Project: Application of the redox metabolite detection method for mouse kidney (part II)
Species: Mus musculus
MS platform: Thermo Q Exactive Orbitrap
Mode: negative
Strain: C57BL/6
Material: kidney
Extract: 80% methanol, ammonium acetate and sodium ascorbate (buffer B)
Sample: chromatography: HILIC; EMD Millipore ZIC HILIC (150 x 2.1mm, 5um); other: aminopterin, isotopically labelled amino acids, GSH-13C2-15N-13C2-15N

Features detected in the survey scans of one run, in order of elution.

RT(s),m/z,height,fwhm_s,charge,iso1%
308,373.986,3.9e5,20,-,-
308,154.087,1.7e5,71,-,-
308,185.082,1.0e5,19,-,-
308,96.009,1.0e5,18,-,-
308,244.046,7.0e4,9,-,-
308,237.025,6.9e4,4,-,-
308,280.236,6.4e4,6,-,-
308,306.029,5.9e4,4,-,-
308,371.066,5.7e4,4,-,-
308,244.906,5.5e4,4,-,-
308,359.045,4.7e4,4,-,-
310,167.994,1.4e5,18,-,-
310,276.932,9.5e4,15,-,-
310,344.036,8.0e4,4,-,-
310,284.002,7.5e4,4,-,-
310,102.056,6.8e4,9,-,-
310,239.129,5.1e4,4,-,-
310,123.046,4.9e4,6,-,-
310,221.155,4.7e4,4,-,-
311,149.097,8.4e4,122,-,-
311,182.989,6.9e4,7,-,-
311,343.569,6.8e4,4,-,-
311,288.952,5.5e4,4,-,-
311,244.986,5.1e4,6,-,-
311,328.925,4.9e4,4,-,-
311,255.032,4.9e4,4,-,-
313,141.007,2.3e5,18,-,-
313,358.041,2.2e5,17,-,-
313,119.050,1.1e5,6,-,-
313,336.899,9.0e4,4,1,9
313,374.986,8.5e4,4,-,-
313,220.936,6.4e4,6,-,-
313,244.905,5.9e4,4,-,-
313,318.944,5.4e4,4,-,-
313,378.957,5.2e4,4,-,-
313,220.147,5.2e4,4,-,-
313,225.962,5.2e4,16,-,-
313,463.084,4.7e4,4,-,-
314,91.040,3.6e5,19,-,-
314,315.034,3.1e5,16,-,-
